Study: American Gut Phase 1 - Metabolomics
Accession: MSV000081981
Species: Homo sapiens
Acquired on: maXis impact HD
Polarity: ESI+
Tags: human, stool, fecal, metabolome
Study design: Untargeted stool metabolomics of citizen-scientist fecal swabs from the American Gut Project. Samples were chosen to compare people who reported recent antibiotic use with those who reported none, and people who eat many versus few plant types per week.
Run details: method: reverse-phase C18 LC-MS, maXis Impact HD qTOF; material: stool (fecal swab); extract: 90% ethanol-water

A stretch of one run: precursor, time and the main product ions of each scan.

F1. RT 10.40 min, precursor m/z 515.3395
137.0599:43 256.2573:39 266.0644:66 280.1536:43 280.8882:52 284.2661:84 387.1448:52 427.2555:41 449.2081:39 455.8547:41 457.3852:75 467.3427:100 469.3144:41 475.7967:55 478.4355:50 478.8467:36 512.4995:100 513.3986:98

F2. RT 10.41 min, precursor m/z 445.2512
90.9787:13 133.0917:18 172.7975:12 239.1469:13 277.0490:18 308.9864:13 341.1959:11 348.1493:14 357.2041:16 373.9911:24 392.7114:15 398.0107:9 399.2343:49 399.2740:11 433.7602:15 442.3174:8 443.2053:9 443.2351:10 443.3041:80 443.3295:100

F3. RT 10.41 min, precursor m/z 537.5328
90.9759:8 101.0724:7 133.0895:8 162.9682:14 229.1523:5 240.9700:6 256.2594:6 263.2203:5 271.2691:7 281.2937:27 282.2807:100 283.2808:30 284.2549:7 299.1985:6 299.3058:26 310.3065:7 311.2848:5 321.1321:7 357.2036:6 415.2901:5 448.3155:6 451.2727:7 466.9898:5 469.9916:6 471.7885:6 479.2466:4 479.3206:34 490.8109:5 498.7154:5 535.3142:9 535.4577:5

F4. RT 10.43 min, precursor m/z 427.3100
157.0915:5 161.0421:4 166.0919:5 203.0668:4 223.1776:4 226.9552:7 259.0876:4 290.9635:5 293.0558:6 358.1501:4 358.9607:5 360.9904:5 371.3041:6 384.9337:5 424.2238:7 425.2709:4 425.3322:6 427.3094:100

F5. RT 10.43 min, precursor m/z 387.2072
125.8523:13 160.9671:15 323.1680:17 327.2204:12 341.1926:39 342.1926:28 385.2542:100 385.3537:19

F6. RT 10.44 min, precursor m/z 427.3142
135.0792:47 190.8401:33 226.9502:100 250.9684:55 281.1082:73 425.4916:61

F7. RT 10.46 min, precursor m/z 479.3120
98.9833:26 124.9420:100 167.0538:40 207.8765:37 215.1616:37 221.1095:18 230.9850:42 292.9590:19 311.1217:35 361.1192:42 385.1292:40 421.9562:24 431.3653:40 439.0304:22 463.4149:31 477.1853:18 477.3177:30

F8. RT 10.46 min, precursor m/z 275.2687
80.9481:100 82.9452:66 221.1162:48 230.2428:52 231.1296:80 255.0117:57 256.2727:57 273.0956:64 273.1732:43

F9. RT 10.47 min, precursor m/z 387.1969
90.9758:2 133.0856:3 133.9756:5 148.9840:4 179.0647:3 190.9703:3 237.1337:4 256.9944:3 283.1503:3 295.1730:2 318.9877:2 339.3392:3 340.0116:2 341.1941:16 342.0060:3 351.1992:4 371.2275:5 385.1776:3 385.2524:20 385.2866:12 387.1978:100

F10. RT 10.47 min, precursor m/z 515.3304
90.9789:50 140.0450:75 146.9115:83 174.0513:43 228.2337:68 255.0019:73 256.2671:100 257.2684:60 260.9448:50 262.9983:43 281.3019:45 283.2667:53 346.2384:58 427.2648:48 447.0217:40 448.2906:53 449.2064:73 453.2398:55 467.1430:40 469.2950:53 479.3239:53 512.2690:45 512.3875:98 512.5090:80 513.3300:43 513.3764:75

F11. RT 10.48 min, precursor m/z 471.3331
80.9469:62 212.2321:89 226.9449:62 233.9811:65 272.1336:92 307.0186:43 337.0182:100 384.9427:51 385.1419:62 401.2224:65 403.4119:49 424.9832:46 427.3159:46 428.2650:49 428.9761:78 432.9759:51

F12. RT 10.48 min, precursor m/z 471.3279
80.9490:4 216.9281:2 274.8888:4 304.9523:3 306.8842:3 318.0026:3 353.2679:2 390.9532:3 401.1947:3 413.1964:3 424.3363:4 425.2810:3 430.9753:2 445.7817:3 468.2367:4 468.3799:3 468.4192:3 469.2154:2 469.3052:3 469.5240:4 471.3297:100

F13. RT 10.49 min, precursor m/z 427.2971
90.9755:15 162.0612:6 165.0894:7 205.1197:10 222.9767:9 287.0486:4 315.2322:6 321.0721:7 358.9410:5 383.2631:4 385.2161:6 407.3145:6 424.7457:8 424.9996:5 425.2000:7 425.2715:5 427.3029:100

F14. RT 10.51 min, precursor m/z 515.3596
165.0807:7 184.9821:3 257.2624:4 284.2901:9 327.2015:4 355.1466:4 369.2250:3 444.2244:4 453.6786:8 457.0312:3 457.3364:4 469.3195:12 470.2825:4 474.2819:4 477.0224:4 487.3548:4 489.8169:4 496.9984:3 512.4298:4 512.5010:4 512.9999:4 513.3399:11 513.3880:5 513.5128:3 515.3538:100
